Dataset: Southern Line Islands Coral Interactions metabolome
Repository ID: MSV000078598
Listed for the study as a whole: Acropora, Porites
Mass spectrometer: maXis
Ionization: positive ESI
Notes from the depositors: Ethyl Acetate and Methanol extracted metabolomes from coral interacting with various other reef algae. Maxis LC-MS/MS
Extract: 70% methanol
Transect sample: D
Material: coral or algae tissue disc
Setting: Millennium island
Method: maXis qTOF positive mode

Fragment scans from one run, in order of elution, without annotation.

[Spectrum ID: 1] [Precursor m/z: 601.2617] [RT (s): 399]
[164.9197, 292]
[191.0674, 307]
[199.0250, 353]
[212.9977, 338]
[235.1385, 338]
[263.1207, 446]
[289.1587, 346]
[291.2201, 346]
[293.1354, 392]
[328.9448, 315]
[329.1578, 353]
[333.1963, 346]
[375.2013, 361]
[376.8338, 377]
[380.8704, 346]
[517.2185, 292]
[542.2000, 353]
[601.2609, 999]

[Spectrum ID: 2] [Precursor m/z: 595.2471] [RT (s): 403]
[97.0667, 135]
[113.0548, 144]
[176.9528, 109]
[197.0673, 116]
[228.9388, 105]
[264.9625, 196]
[282.9750, 331]
[283.9804, 140]
[300.9918, 177]
[375.0395, 130]
[389.1535, 105]
[396.4747, 107]
[406.9096, 137]
[438.3189, 107]
[577.2297, 135]
[592.8759, 147]
[593.3848, 105]
[595.2423, 999]

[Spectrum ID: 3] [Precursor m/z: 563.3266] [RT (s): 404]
[117.0919, 940]
[120.9917, 881]
[121.0706, 921]
[156.0382, 999]
[237.1235, 823]
[244.9346, 783]
[260.2521, 803]
[261.1101, 901]
[307.0325, 921]
[338.0971, 823]
[376.9653, 960]
[394.1320, 862]
[421.9367, 803]
[433.3205, 803]
[467.0685, 881]
[502.3628, 842]
[505.2263, 803]
[561.3677, 862]

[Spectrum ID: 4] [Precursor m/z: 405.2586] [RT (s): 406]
[127.0400, 134]
[137.0532, 113]
[141.0333, 103]
[163.0239, 108]
[173.8296, 161]
[226.9679, 142]
[259.0178, 111]
[268.0904, 105]
[282.9018, 108]
[291.1866, 137]
[296.1868, 105]
[317.2556, 124]
[319.1789, 129]
[348.2513, 116]
[357.1997, 129]
[403.2335, 127]
[403.2833, 192]
[405.2577, 999]

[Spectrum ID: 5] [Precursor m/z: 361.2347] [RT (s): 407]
[164.9174, 749]
[194.0781, 932]
[199.0645, 682]
[200.1950, 666]
[216.1616, 666]
[233.1045, 732]
[249.1066, 899]
[251.2072, 699]
[252.8756, 682]
[263.1662, 666]
[265.0746, 666]
[266.0411, 599]
[303.1877, 799]
[305.2149, 999]
[325.2305, 666]
[343.1849, 749]
[344.3029, 649]
[359.2147, 765]

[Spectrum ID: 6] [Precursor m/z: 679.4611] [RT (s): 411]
[179.0958, 333]
[192.0647, 234]
[251.0589, 259]
[253.1065, 284]
[335.0155, 271]
[335.1758, 247]
[337.2011, 253]
[365.1402, 259]
[422.2311, 240]
[426.7705, 302]
[438.1898, 278]
[449.3294, 247]
[476.3926, 389]
[559.0877, 247]
[593.7317, 247]
[631.1208, 240]
[677.4161, 265]
[679.4636, 999]

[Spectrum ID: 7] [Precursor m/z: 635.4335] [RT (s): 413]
[237.1022, 378]
[254.1812, 336]
[343.2181, 353]
[355.1749, 445]
[362.8717, 336]
[365.1405, 361]
[377.2555, 336]
[392.2065, 353]
[397.1847, 336]
[444.7597, 361]
[446.0409, 336]
[461.2502, 353]
[494.3435, 453]
[536.9210, 487]
[571.4192, 386]
[633.3319, 369]
[633.4003, 378]
[635.4315, 999]

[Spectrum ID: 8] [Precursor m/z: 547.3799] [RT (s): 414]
[159.1036, 182]
[242.8179, 288]
[287.2059, 267]
[291.1522, 212]
[293.1423, 271]
[323.1876, 195]
[336.8941, 245]
[350.9673, 190]
[351.1836, 190]
[354.1288, 186]
[365.2448, 186]
[367.4543, 241]
[368.0573, 195]
[374.9046, 262]
[405.7260, 186]
[438.3772, 190]
[538.0972, 212]
[547.3795, 999]

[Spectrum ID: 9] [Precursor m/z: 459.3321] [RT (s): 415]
[141.0071, 180]
[149.1230, 169]
[163.1101, 165]
[209.1550, 177]
[277.0668, 185]
[296.8410, 177]
[297.0982, 193]
[321.0728, 213]
[337.2120, 173]
[347.1782, 165]
[347.2227, 189]
[363.8730, 201]
[386.3630, 221]
[400.3360, 209]
[401.2046, 169]
[419.2182, 173]
[457.2922, 177]
[459.3295, 999]

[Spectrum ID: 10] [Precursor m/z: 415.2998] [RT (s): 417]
[107.0413, 188]
[118.0782, 183]
[133.0862, 183]
[140.9576, 246]
[147.0740, 193]
[149.0939, 212]
[171.0591, 246]
[177.0959, 285]
[198.8848, 246]
[199.0869, 212]
[233.0558, 198]
[331.1399, 193]
[360.0110, 227]
[361.1372, 212]
[370.3444, 198]
[372.2236, 217]
[389.1536, 193]
[415.2979, 999]

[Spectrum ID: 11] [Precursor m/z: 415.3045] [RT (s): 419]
[113.0615, 843]
[175.1650, 500]
[187.0667, 656]
[195.0608, 796]
[205.1619, 515]
[234.8641, 562]
[241.0628, 703]
[252.1007, 765]
[284.7759, 562]
[285.1220, 593]
[288.9796, 578]
[297.2836, 999]
[327.2363, 515]
[333.2584, 531]
[336.8614, 515]
[338.9541, 515]
[348.0615, 687]
[354.1809, 578]

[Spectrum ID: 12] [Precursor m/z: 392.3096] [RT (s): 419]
[127.0758, 445]
[140.0681, 565]
[159.1212, 999]
[163.1201, 652]
[170.0220, 489]
[193.0839, 478]
[211.0880, 500]
[214.9223, 532]
[225.1155, 445]
[271.1129, 500]
[276.8981, 532]
[314.8906, 500]
[324.1294, 586]
[328.3678, 554]
[333.2010, 543]
[334.9536, 554]
[353.8332, 445]
[390.2498, 489]

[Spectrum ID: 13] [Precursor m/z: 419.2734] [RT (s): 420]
[91.0530, 425]
[119.0860, 544]
[139.0032, 465]
[149.0211, 445]
[153.0544, 554]
[191.1034, 514]
[223.0898, 495]
[227.1927, 425]
[234.0719, 554]
[278.2013, 554]
[299.1363, 564]
[301.1258, 435]
[342.2822, 583]
[350.8819, 445]
[351.8817, 495]
[417.2179, 623]
[417.2692, 999]
[419.2726, 455]

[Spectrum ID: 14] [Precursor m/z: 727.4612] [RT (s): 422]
[195.1444, 197]
[293.2415, 206]
[363.2473, 206]
[379.1135, 157]
[381.1494, 188]
[402.3781, 220]
[410.8420, 179]
[414.2660, 197]
[431.8474, 184]
[443.2083, 193]
[462.1784, 220]
[464.8951, 161]
[492.3456, 175]
[499.3568, 175]
[514.7600, 211]
[567.4538, 193]
[631.1666, 179]
[727.4630, 999]

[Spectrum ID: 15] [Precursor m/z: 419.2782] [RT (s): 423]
[98.0419, 593]
[99.0455, 569]
[147.1208, 523]
[189.1304, 534]
[195.0666, 581]
[203.0863, 511]
[205.1991, 720]
[235.1328, 581]
[291.2266, 523]
[292.1689, 639]
[293.1427, 511]
[321.7834, 732]
[355.2463, 627]
[361.2687, 523]
[389.2718, 627]
[399.2541, 523]
[416.3062, 523]
[417.2509, 999]

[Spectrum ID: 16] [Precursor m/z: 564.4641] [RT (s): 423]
[67.0844, 384]
[130.0819, 392]
[149.0201, 999]
[187.8271, 535]
[195.1444, 473]
[234.1999, 384]
[263.1211, 464]
[286.3114, 410]
[287.3109, 473]
[306.1825, 366]
[378.1608, 455]
[389.2718, 419]
[391.2613, 437]
[405.9471, 401]
[407.2514, 401]
[431.2438, 482]
[507.1614, 384]
[561.3570, 384]

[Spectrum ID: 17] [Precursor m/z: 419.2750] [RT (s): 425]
[151.1130, 733]
[167.0688, 783]
[171.0644, 716]
[201.0831, 999]
[203.1004, 766]
[207.1212, 733]
[233.1229, 750]
[235.1267, 816]
[237.0778, 766]
[266.9867, 750]
[278.1781, 932]
[290.9115, 716]
[327.1394, 799]
[344.8610, 733]
[375.2211, 750]
[377.2634, 766]
[399.2024, 783]
[417.2381, 783]

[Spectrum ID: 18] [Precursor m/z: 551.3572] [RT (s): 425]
[115.0699, 57]
[165.0580, 66]
[165.0887, 63]
[247.9123, 58]
[256.2257, 60]
[270.3111, 106]
[277.1069, 58]
[279.1881, 58]
[336.1788, 66]
[371.1685, 82]
[451.5009, 63]
[455.7993, 70]
[467.2022, 72]
[525.2756, 58]
[531.3099, 62]
[549.3554, 67]
[549.4731, 82]
[551.3532, 999]

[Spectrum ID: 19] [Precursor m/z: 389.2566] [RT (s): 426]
[98.0990, 333]
[149.0228, 719]
[206.9103, 342]
[221.0520, 464]
[243.1098, 350]
[249.9093, 552]
[259.0785, 430]
[275.0433, 394]
[279.1107, 342]
[290.9081, 473]
[303.1947, 430]
[317.1658, 421]
[318.0845, 368]
[318.8979, 333]
[331.1980, 412]
[341.1784, 412]
[375.1675, 359]
[389.2521, 999]

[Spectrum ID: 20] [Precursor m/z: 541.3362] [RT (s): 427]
[119.0880, 555]
[200.2088, 810]
[212.0518, 633]
[226.9495, 522]
[253.1000, 533]
[257.0128, 500]
[261.1196, 588]
[279.1045, 566]
[283.1055, 644]
[291.1317, 611]
[322.8189, 511]
[323.2375, 566]
[349.2355, 566]
[428.1858, 599]
[455.0426, 566]
[471.1763, 488]
[539.2563, 533]
[541.3308, 999]

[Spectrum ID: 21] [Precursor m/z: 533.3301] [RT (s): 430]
[123.0806, 382]
[149.1354, 476]
[165.0683, 429]
[189.1167, 367]
[209.1150, 375]
[235.1237, 375]
[247.2453, 999]
[249.1580, 398]
[261.3228, 367]
[339.2747, 710]
[362.7923, 421]
[376.0003, 406]
[387.8555, 421]
[391.2298, 367]
[418.2295, 414]
[491.2686, 375]
[531.3763, 609]
[531.8144, 375]

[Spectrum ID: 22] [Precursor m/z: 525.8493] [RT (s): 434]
[172.1044, 749]
[177.0878, 999]
[178.1169, 666]
[235.0653, 902]
[241.1058, 624]
[256.1553, 721]
[295.1494, 666]
[355.2457, 624]
[361.3034, 749]
[364.3286, 638]
[429.2780, 652]
[469.2628, 638]
[479.1941, 624]
[487.2002, 610]
[499.8053, 680]
[507.4743, 624]
[512.2110, 666]
[525.8561, 624]

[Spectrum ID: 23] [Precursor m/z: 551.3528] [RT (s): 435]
[123.0340, 167]
[133.9693, 188]
[178.1222, 184]
[179.1064, 213]
[193.0810, 188]
[277.1410, 188]
[294.1620, 188]
[329.1506, 196]
[343.1956, 217]
[351.0605, 242]
[361.2731, 192]
[383.9568, 217]
[391.2331, 192]
[509.2469, 184]
[548.6050, 238]
[549.3149, 180]
[549.3837, 188]
[551.3508, 999]

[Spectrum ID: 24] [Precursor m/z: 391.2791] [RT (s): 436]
[129.0645, 655]
[133.1136, 737]
[138.1361, 917]
[149.0219, 917]
[238.1051, 786]
[253.1412, 671]
[258.2075, 819]
[259.1326, 638]
[262.0434, 770]
[270.0225, 770]
[278.8652, 999]
[307.1892, 720]
[328.8834, 737]
[331.2554, 737]
[341.2036, 770]
[371.2562, 720]
[389.1493, 819]
[389.3025, 950]

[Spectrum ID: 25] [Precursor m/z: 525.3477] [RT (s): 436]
[101.0239, 410]
[185.1143, 418]
[257.1245, 418]
[274.8416, 385]
[298.9294, 385]
[301.1495, 459]
[341.2979, 614]
[396.9303, 401]
[401.0011, 393]
[408.2031, 459]
[423.0942, 385]
[467.3435, 426]
[495.1751, 434]
[499.0891, 426]
[522.3641, 418]
[523.2856, 442]
[523.4119, 401]
[525.3412, 999]

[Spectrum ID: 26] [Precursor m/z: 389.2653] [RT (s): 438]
[121.0639, 999]
[123.1201, 885]
[156.0704, 885]
[201.0235, 942]
[209.0858, 942]
[212.0577, 810]
[215.0680, 791]
[239.7418, 885]
[250.8695, 904]
[274.1426, 754]
[277.1297, 829]
[277.1695, 867]
[299.8316, 904]
[331.1939, 772]
[333.2290, 961]
[343.2103, 810]
[373.2492, 848]
[387.2299, 923]

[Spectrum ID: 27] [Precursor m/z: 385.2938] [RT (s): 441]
[121.0989, 750]
[135.0355, 696]
[135.0794, 731]
[137.0784, 731]
[177.0214, 839]
[189.0943, 625]
[221.1817, 875]
[252.0149, 803]
[253.1473, 821]
[284.8795, 678]
[288.2724, 803]
[309.1700, 731]
[311.8881, 999]
[319.1922, 892]
[326.8506, 839]
[340.3253, 731]
[344.1804, 642]
[348.8671, 767]

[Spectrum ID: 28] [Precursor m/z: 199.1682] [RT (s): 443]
[97.9491, 541]
[119.9650, 187]
[120.9523, 749]
[122.9502, 468]
[128.1053, 364]
[138.9467, 343]
[140.9575, 999]
[142.9565, 437]
[156.9567, 416]
[158.9731, 593]
[159.0910, 395]
[174.9700, 697]
[176.9797, 520]
[178.1090, 52]
[183.0945, 354]
[194.9912, 416]
[196.9443, 448]
[196.9862, 312]

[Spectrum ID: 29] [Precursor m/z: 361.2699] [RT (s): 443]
[109.0988, 364]
[136.1179, 305]
[139.0054, 305]
[148.1088, 339]
[167.0146, 440]
[199.1514, 415]
[209.1147, 288]
[230.1570, 559]
[236.0581, 279]
[261.1036, 305]
[263.1240, 339]
[283.8697, 390]
[305.8582, 449]
[315.1942, 483]
[321.1977, 347]
[346.2924, 372]
[359.2086, 576]
[361.2683, 999]

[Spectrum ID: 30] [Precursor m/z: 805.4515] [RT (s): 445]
[264.1127, 485]
[279.2276, 419]
[302.1312, 390]
[350.1846, 380]
[359.1954, 361]
[362.2156, 352]
[398.9273, 400]
[415.5017, 428]
[463.2607, 361]
[641.6746, 428]
[645.8907, 352]
[651.3295, 342]
[659.2673, 371]
[665.7476, 409]
[671.9294, 419]
[720.6373, 390]
[789.5011, 466]
[805.4567, 999]

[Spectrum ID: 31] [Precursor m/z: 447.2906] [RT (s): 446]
[181.1230, 197]
[217.0632, 189]
[224.7749, 197]
[247.1228, 185]
[290.1884, 209]
[298.9087, 213]
[313.8951, 217]
[327.1784, 177]
[364.8681, 237]
[387.3414, 189]
[388.3370, 189]
[389.2278, 289]
[402.2655, 180]
[403.2201, 217]
[411.1317, 180]
[445.2734, 237]
[445.3203, 405]
[447.2843, 999]

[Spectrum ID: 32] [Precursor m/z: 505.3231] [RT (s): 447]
[178.0984, 271]
[245.1371, 331]
[255.1180, 246]
[263.0788, 241]
[276.8847, 241]
[277.1828, 266]
[300.0214, 286]
[331.1397, 266]
[361.2392, 261]
[412.1294, 266]
[421.8917, 251]
[443.3209, 231]
[445.2968, 256]
[459.3112, 231]
[502.3672, 271]
[503.3210, 437]
[503.3640, 381]
[505.3270, 999]

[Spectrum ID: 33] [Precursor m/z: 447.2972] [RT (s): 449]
[121.0575, 267]
[152.0392, 267]
[175.0255, 244]
[177.0933, 244]
[191.0621, 244]
[231.0821, 267]
[235.1174, 273]
[259.0977, 256]
[291.1559, 407]
[316.1882, 250]
[335.2489, 261]
[360.2604, 296]
[373.2920, 331]
[386.2499, 372]
[387.4360, 308]
[402.2740, 343]
[408.2077, 290]
[447.2960, 999]

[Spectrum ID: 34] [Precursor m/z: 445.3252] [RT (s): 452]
[109.0593, 605]
[140.0679, 631]
[177.0877, 657]
[197.1285, 565]
[209.0483, 552]
[249.1512, 644]
[275.1517, 749]
[277.1560, 736]
[321.1653, 657]
[331.2218, 999]
[345.1892, 723]
[355.2192, 552]
[361.1859, 591]
[383.3679, 591]
[387.2855, 591]
[417.2194, 789]
[443.3325, 933]
[445.3228, 815]

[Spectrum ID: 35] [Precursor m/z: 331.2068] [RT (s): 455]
[105.0685, 444]
[114.0940, 656]
[121.1034, 343]
[123.0384, 383]
[124.9911, 343]
[181.0480, 414]
[185.0846, 555]
[187.2217, 394]
[196.1072, 414]
[204.9878, 394]
[205.1560, 383]
[219.0912, 424]
[240.2783, 474]
[259.1903, 555]
[263.1239, 454]
[296.1760, 484]
[329.2048, 484]
[331.2086, 999]

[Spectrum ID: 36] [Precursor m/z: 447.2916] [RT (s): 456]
[123.0782, 741]
[137.0576, 453]
[151.0786, 463]
[163.1100, 484]
[200.1244, 536]
[226.2245, 463]
[237.1059, 505]
[269.1566, 453]
[272.0147, 639]
[277.0038, 443]
[291.1827, 433]
[299.0740, 494]
[315.1447, 463]
[329.0351, 515]
[340.9722, 463]
[367.2139, 515]
[445.2834, 999]
[445.3336, 443]

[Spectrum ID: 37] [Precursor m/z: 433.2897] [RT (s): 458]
[121.0617, 607]
[157.0292, 621]
[173.1006, 797]
[177.0454, 648]
[205.1503, 580]
[228.0332, 594]
[265.0937, 594]
[268.1061, 959]
[273.1088, 594]
[290.8669, 567]
[293.1729, 621]
[303.1942, 621]
[367.7213, 648]
[374.2611, 567]
[375.3207, 580]
[431.2239, 878]
[431.2755, 729]
[433.2923, 999]

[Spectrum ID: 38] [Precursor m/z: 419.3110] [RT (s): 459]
[123.0804, 490]
[149.0598, 366]
[177.0904, 366]
[185.1550, 419]
[208.1228, 428]
[229.1225, 518]
[233.1863, 437]
[243.8424, 366]
[302.2212, 384]
[308.8939, 428]
[318.2047, 375]
[331.1649, 446]
[359.2596, 401]
[373.3069, 401]
[379.1632, 384]
[417.1587, 455]
[417.1871, 535]
[417.2876, 999]

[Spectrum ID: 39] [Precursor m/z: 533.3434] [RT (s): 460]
[120.0522, 306]
[179.1064, 306]
[221.1464, 300]
[231.1091, 386]
[237.1510, 333]
[249.1203, 300]
[253.0905, 340]
[261.1435, 293]
[279.1711, 346]
[305.2146, 326]
[405.3091, 313]
[431.3753, 300]
[447.3401, 300]
[451.3396, 380]
[465.2892, 306]
[514.3934, 320]
[531.3575, 433]
[531.3870, 999]

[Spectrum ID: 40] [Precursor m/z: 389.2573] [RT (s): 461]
[123.0386, 482]
[149.0235, 437]
[166.0542, 437]
[198.0798, 392]
[221.1171, 446]
[241.1896, 419]
[249.1063, 490]
[265.1718, 446]
[269.1373, 401]
[276.1222, 446]
[276.1767, 482]
[289.1726, 482]
[313.3457, 455]
[331.2125, 437]
[341.1797, 999]
[342.1805, 731]
[383.2751, 428]
[387.2449, 419]

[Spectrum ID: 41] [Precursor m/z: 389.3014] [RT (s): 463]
[111.1203, 330]
[129.0870, 395]
[205.0504, 314]
[219.0793, 354]
[221.1137, 338]
[225.1122, 379]
[232.0752, 371]
[237.1141, 314]
[242.2133, 362]
[267.1097, 314]
[281.1631, 322]
[285.2224, 411]
[333.2761, 435]
[341.1770, 999]
[342.1735, 362]
[361.1859, 395]
[387.2121, 346]
[387.2395, 419]

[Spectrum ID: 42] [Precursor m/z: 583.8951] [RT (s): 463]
[139.0710, 285]
[158.9629, 268]
[182.0509, 268]
[203.0574, 251]
[215.1496, 365]
[256.9617, 274]
[265.1422, 320]
[268.9605, 257]
[274.1952, 348]
[317.1900, 297]
[376.2002, 325]
[393.7445, 297]
[397.2395, 280]
[421.2211, 263]
[446.2419, 285]
[529.3376, 314]
[582.2690, 251]
[583.8945, 999]

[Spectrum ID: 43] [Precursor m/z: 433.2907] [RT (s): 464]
[113.0504, 692]
[123.1178, 376]
[175.0041, 401]
[175.0515, 427]
[177.1645, 350]
[208.9505, 350]
[231.0908, 384]
[291.1859, 418]
[300.2038, 359]
[305.1623, 410]
[315.1551, 470]
[319.2061, 359]
[321.2081, 418]
[342.1859, 452]
[359.1953, 367]
[412.2017, 410]
[431.2692, 999]
[431.3122, 563]

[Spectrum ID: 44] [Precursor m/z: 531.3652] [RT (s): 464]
[73.9683, 713]
[119.0880, 494]
[123.1180, 461]
[197.1118, 461]
[217.1159, 527]
[238.2187, 483]
[249.1889, 549]
[303.1109, 571]
[319.2334, 560]
[331.2626, 604]
[334.2141, 692]
[335.1426, 483]
[347.1445, 494]
[489.1348, 527]
[529.2998, 922]
[529.3152, 681]
[529.3496, 999]
[529.4017, 724]

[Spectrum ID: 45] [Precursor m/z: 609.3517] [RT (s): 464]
[97.1039, 845]
[115.0846, 799]
[171.0979, 738]
[177.1618, 645]
[201.0657, 784]
[235.0621, 707]
[235.1201, 753]
[236.1650, 615]
[251.2510, 999]
[268.0083, 799]
[357.2327, 661]
[431.2759, 661]
[464.1906, 692]
[486.8529, 615]
[520.3325, 860]
[534.1658, 645]
[565.4440, 645]
[609.3500, 891]

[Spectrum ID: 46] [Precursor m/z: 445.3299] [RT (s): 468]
[151.1199, 361]
[177.1060, 344]
[221.1135, 462]
[249.1132, 319]
[286.0866, 411]
[293.1247, 411]
[293.1656, 369]
[301.2216, 319]
[322.1752, 344]
[333.1667, 386]
[333.2684, 378]
[339.0779, 336]
[373.2948, 638]
[378.1286, 336]
[399.2647, 395]
[403.1436, 336]
[443.3040, 604]
[445.3298, 999]

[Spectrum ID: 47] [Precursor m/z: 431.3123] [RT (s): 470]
[154.0604, 753]
[155.0700, 719]
[158.9604, 806]
[186.9222, 753]
[193.0775, 841]
[232.9189, 753]
[236.0672, 806]
[247.2292, 736]
[274.9307, 719]
[279.0646, 631]
[295.1766, 753]
[298.8708, 753]
[321.1737, 999]
[341.2000, 649]
[371.0912, 789]
[373.2722, 701]
[429.2201, 771]
[429.3290, 823]

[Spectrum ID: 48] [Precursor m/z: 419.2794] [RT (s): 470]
[97.0276, 390]
[111.0366, 409]
[124.9756, 400]
[141.1278, 481]
[179.1385, 445]
[212.0927, 463]
[228.1566, 454]
[233.1561, 436]
[283.1427, 400]
[285.1691, 409]
[300.1560, 463]
[307.1517, 409]
[329.2554, 481]
[359.1581, 454]
[359.1882, 427]
[401.2940, 636]
[417.2909, 527]
[419.2742, 999]

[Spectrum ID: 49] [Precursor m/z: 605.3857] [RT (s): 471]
[165.1295, 433]
[261.1488, 577]
[263.1145, 412]
[278.1812, 422]
[302.1212, 422]
[316.1173, 453]
[328.9524, 463]
[346.1445, 505]
[377.1974, 494]
[378.3231, 463]
[399.2776, 515]
[412.8087, 433]
[489.2279, 546]
[508.8392, 453]
[518.7773, 453]
[603.4047, 999]
[603.5392, 422]
[605.3828, 566]

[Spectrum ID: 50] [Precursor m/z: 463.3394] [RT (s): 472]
[131.0894, 698]
[135.0844, 698]
[139.0713, 616]
[209.1074, 725]
[222.9856, 616]
[231.0973, 629]
[263.1953, 711]
[306.1999, 616]
[337.2502, 698]
[340.4106, 684]
[346.2114, 643]
[350.1740, 725]
[360.7971, 643]
[414.2173, 657]
[433.2050, 616]
[438.7487, 602]
[461.2968, 999]
[461.3116, 657]

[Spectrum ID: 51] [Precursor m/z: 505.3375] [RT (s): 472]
[102.0731, 420]
[120.0523, 514]
[149.1305, 411]
[175.1520, 411]
[219.1328, 411]
[220.9307, 486]
[239.0770, 476]
[250.1863, 430]
[287.9555, 495]
[321.2480, 401]
[333.1314, 430]
[435.3909, 551]
[445.3258, 541]
[457.2836, 420]
[460.2720, 411]
[502.3544, 588]
[503.2817, 514]
[503.3573, 999]

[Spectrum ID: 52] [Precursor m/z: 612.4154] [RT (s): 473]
[133.0817, 494]
[158.1037, 583]
[165.0453, 460]
[175.1318, 550]
[181.0912, 516]
[221.1112, 539]
[291.1560, 460]
[313.1587, 460]
[333.2695, 629]
[361.2623, 572]
[376.2821, 516]
[396.7526, 471]
[428.8828, 527]
[479.2427, 999]
[581.7949, 684]
[609.3412, 987]
[610.3994, 494]
[612.4237, 831]

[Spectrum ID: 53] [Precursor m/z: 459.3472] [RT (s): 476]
[88.0209, 418]
[137.1297, 418]
[163.1048, 436]
[163.1430, 418]
[165.0833, 472]
[166.0898, 418]
[179.0983, 445]
[259.1581, 400]
[263.1976, 390]
[265.0968, 372]
[281.0797, 418]
[301.2392, 427]
[327.1998, 381]
[334.2723, 418]
[401.3238, 418]
[447.3524, 445]
[457.2401, 381]
[457.3259, 999]

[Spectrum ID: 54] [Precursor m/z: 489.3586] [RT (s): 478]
[139.0736, 528]
[205.0878, 516]
[207.1079, 539]
[271.1458, 584]
[287.1927, 617]
[305.1310, 595]
[305.9491, 516]
[321.6975, 528]
[329.1005, 617]
[343.2181, 662]
[362.1744, 561]
[375.2403, 539]
[390.0338, 606]
[401.3362, 999]
[402.3220, 505]
[405.2375, 673]
[417.1998, 528]
[429.3428, 561]

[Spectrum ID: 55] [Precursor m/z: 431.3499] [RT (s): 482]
[111.0050, 720]
[111.0406, 676]
[139.1039, 646]
[141.0874, 735]
[170.1256, 764]
[205.1987, 764]
[219.1029, 646]
[223.0446, 661]
[226.9584, 706]
[232.1631, 838]
[241.1212, 691]
[279.1543, 691]
[295.1595, 661]
[303.1472, 794]
[321.2402, 661]
[335.1390, 720]
[343.1401, 676]
[431.3443, 999]

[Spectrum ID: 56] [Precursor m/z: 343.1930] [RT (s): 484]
[105.0788, 666]
[115.0720, 483]
[121.0553, 440]
[121.0947, 559]
[123.0739, 430]
[136.9342, 516]
[159.0510, 419]
[163.1127, 398]
[178.1516, 440]
[183.1862, 451]
[188.0397, 419]
[193.0203, 440]
[199.0224, 473]
[207.0477, 408]
[254.1494, 440]
[265.1231, 548]
[327.1895, 505]
[343.1975, 999]

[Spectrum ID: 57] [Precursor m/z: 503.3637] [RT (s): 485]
[141.1231, 568]
[153.0569, 534]
[153.0939, 659]
[234.1359, 579]
[237.1181, 568]
[254.7751, 545]
[257.1569, 534]
[259.2548, 670]
[322.1333, 579]
[335.0267, 659]
[374.2579, 534]
[391.3085, 783]
[441.2957, 988]
[446.3731, 636]
[474.7741, 522]
[495.2867, 556]
[501.3742, 919]
[503.3659, 999]

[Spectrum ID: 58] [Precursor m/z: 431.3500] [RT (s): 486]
[98.0695, 180]
[123.0850, 233]
[125.0892, 180]
[163.0366, 180]
[171.0983, 180]
[172.9935, 229]
[205.1164, 207]
[259.0754, 185]
[333.1569, 224]
[338.0645, 255]
[338.2219, 198]
[345.9226, 194]
[346.2780, 194]
[353.1001, 198]
[375.2443, 216]
[402.1984, 207]
[429.3240, 242]
[431.3477, 999]

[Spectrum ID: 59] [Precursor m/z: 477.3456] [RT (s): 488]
[124.0849, 433]
[125.0222, 389]
[139.0078, 380]
[151.0355, 451]
[162.9398, 380]
[169.0838, 451]
[177.2256, 416]
[272.8820, 416]
[273.2537, 451]
[279.1546, 451]
[282.1855, 389]
[293.1696, 486]
[343.2289, 407]
[391.2135, 424]
[440.7641, 521]
[457.3190, 486]
[475.2996, 530]
[475.3430, 999]

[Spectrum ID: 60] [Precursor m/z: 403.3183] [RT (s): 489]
[109.0967, 213]
[155.0675, 180]
[205.1245, 148]
[258.0187, 195]
[279.2308, 170]
[289.3243, 166]
[293.1420, 180]
[308.2085, 148]
[317.1651, 180]
[317.2219, 180]
[331.1394, 170]
[331.2009, 231]
[349.2688, 155]
[360.2219, 191]
[371.2483, 151]
[401.3121, 151]
[401.4115, 155]
[403.3137, 999]

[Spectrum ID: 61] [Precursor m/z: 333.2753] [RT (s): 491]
[95.0867, 515]
[99.0454, 434]
[108.0330, 585]
[115.0103, 525]
[161.1309, 464]
[169.0217, 474]
[177.1275, 434]
[184.1134, 504]
[190.0893, 484]
[194.2249, 404]
[197.0533, 444]
[221.1020, 454]
[275.1091, 444]
[289.1859, 434]
[293.1014, 414]
[295.2007, 434]
[296.0151, 404]
[331.1984, 999]

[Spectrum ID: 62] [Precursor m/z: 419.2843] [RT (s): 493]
[172.0033, 535]
[181.1177, 475]
[193.0755, 475]
[202.0945, 618]
[205.0791, 487]
[207.1650, 475]
[221.1168, 464]
[229.0743, 571]
[236.1743, 475]
[287.0984, 475]
[292.1277, 654]
[319.1962, 500]
[330.1951, 452]
[333.1928, 464]
[359.2107, 630]
[363.1368, 523]
[403.2363, 999]
[417.3458, 523]

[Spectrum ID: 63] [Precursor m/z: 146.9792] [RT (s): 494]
[95.9952, 509]
[98.0753, 509]
[103.9544, 999]
[105.9517, 411]
[112.9596, 431]
[119.0599, 421]
[123.9675, 343]
[133.0730, 813]
[133.9555, 480]
[135.0982, 460]
[139.0336, 49]
[144.9936, 255]

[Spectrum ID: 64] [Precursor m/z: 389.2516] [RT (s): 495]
[137.1369, 235]
[149.0210, 230]
[185.0685, 246]
[205.0108, 203]
[235.1295, 219]
[259.1627, 299]
[261.1455, 208]
[272.0969, 224]
[275.1026, 219]
[277.1465, 289]
[299.1905, 208]
[304.1587, 208]
[319.1180, 219]
[319.2212, 246]
[332.1474, 235]
[373.2610, 203]
[387.2308, 256]
[389.2529, 999]

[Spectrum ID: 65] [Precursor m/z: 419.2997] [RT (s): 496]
[107.9669, 724]
[121.0641, 571]
[124.0784, 483]
[132.9922, 691]
[149.0211, 505]
[163.0747, 483]
[169.0426, 999]
[179.0986, 505]
[193.0840, 549]
[211.0881, 560]
[233.1076, 461]
[280.9067, 494]
[291.1296, 505]
[293.1290, 483]
[313.1978, 593]
[315.2158, 527]
[322.1582, 483]
[359.2487, 593]

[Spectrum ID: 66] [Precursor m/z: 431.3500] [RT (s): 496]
[92.9256, 541]
[123.0761, 500]
[135.1168, 479]
[138.9751, 489]
[166.9119, 458]
[183.0597, 468]
[199.0954, 479]
[202.0862, 468]
[215.1296, 468]
[226.8929, 531]
[251.0843, 468]
[255.1659, 458]
[268.2891, 489]
[293.2210, 458]
[317.2048, 437]
[361.2736, 562]
[393.2912, 572]
[431.3479, 999]

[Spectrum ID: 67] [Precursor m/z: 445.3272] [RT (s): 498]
[99.0791, 504]
[123.0434, 445]
[158.9631, 495]
[161.0880, 475]
[165.0553, 455]
[179.0947, 465]
[179.1678, 475]
[186.0526, 425]
[233.1135, 485]
[301.1498, 485]
[305.1626, 465]
[329.0678, 455]
[333.1582, 435]
[346.2134, 435]
[361.2317, 435]
[371.1760, 465]
[443.3118, 692]
[445.3234, 999]

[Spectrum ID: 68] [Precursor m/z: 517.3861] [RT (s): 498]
[123.0827, 212]
[152.1496, 222]
[161.0501, 217]
[200.0879, 265]
[219.1738, 208]
[263.1273, 203]
[264.1579, 236]
[309.1635, 280]
[313.1976, 203]
[319.2603, 261]
[321.2477, 208]
[331.1833, 227]
[337.1536, 208]
[388.8827, 217]
[413.3061, 246]
[515.3103, 391]
[515.3628, 999]
[517.3796, 560]

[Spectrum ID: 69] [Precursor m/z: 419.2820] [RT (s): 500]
[124.1315, 671]
[144.0868, 599]
[169.0425, 742]
[203.1088, 771]
[212.8818, 699]
[226.9617, 714]
[231.1819, 699]
[235.0899, 999]
[249.1830, 756]
[263.1177, 642]
[275.1225, 599]
[291.1388, 599]
[299.2670, 714]
[357.2445, 671]
[360.2188, 642]
[417.1834, 628]
[417.2607, 657]
[417.3001, 599]

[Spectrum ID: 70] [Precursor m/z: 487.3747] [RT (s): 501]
[122.9459, 407]
[125.0134, 338]
[162.1381, 379]
[190.1115, 338]
[264.1260, 331]
[265.1815, 317]
[301.1499, 358]
[307.1572, 503]
[335.2014, 331]
[361.2773, 407]
[372.2467, 386]
[400.3721, 331]
[417.1876, 344]
[439.0612, 358]
[449.2917, 351]
[485.2424, 310]
[485.3489, 634]
[487.3708, 999]

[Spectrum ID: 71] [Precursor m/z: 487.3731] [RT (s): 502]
[82.8723, 770]
[133.0817, 753]
[136.1157, 770]
[137.1347, 802]
[185.1363, 704]
[207.0993, 720]
[223.0568, 720]
[293.1562, 737]
[349.2360, 917]
[359.1393, 704]
[389.1460, 753]
[417.3300, 753]
[420.2666, 999]
[432.3603, 852]
[449.2243, 835]
[484.0867, 786]
[485.3592, 802]
[487.3784, 999]

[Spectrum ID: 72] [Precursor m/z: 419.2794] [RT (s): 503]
[93.0752, 241]
[121.0947, 180]
[123.0407, 249]
[133.1023, 173]
[149.0866, 180]
[155.1321, 180]
[235.0594, 177]
[235.0869, 177]
[259.0624, 177]
[309.1986, 177]
[315.2298, 269]
[327.1675, 185]
[331.2630, 257]
[360.2905, 241]
[417.1469, 180]
[417.1997, 185]
[417.2864, 193]
[419.2804, 999]

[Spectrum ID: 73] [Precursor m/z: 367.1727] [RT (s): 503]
[97.0116, 398]
[119.0860, 398]
[121.0619, 349]
[123.0518, 388]
[137.0530, 562]
[157.0642, 427]
[166.9967, 340]
[177.0869, 495]
[179.0613, 504]
[193.0729, 398]
[236.8877, 378]
[237.1144, 446]
[253.1351, 378]
[281.1268, 466]
[317.1018, 388]
[319.1892, 359]
[349.1577, 369]
[365.1889, 999]

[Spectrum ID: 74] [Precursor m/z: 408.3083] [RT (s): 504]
[121.0641, 357]
[125.0291, 373]
[146.0694, 309]
[165.1015, 349]
[206.1553, 380]
[207.0364, 341]
[221.1734, 325]
[224.9126, 436]
[247.1233, 365]
[249.1109, 380]
[250.1799, 999]
[263.0856, 444]
[275.1392, 325]
[293.1631, 396]
[319.2144, 436]
[325.1948, 349]
[335.8834, 380]
[383.2401, 349]
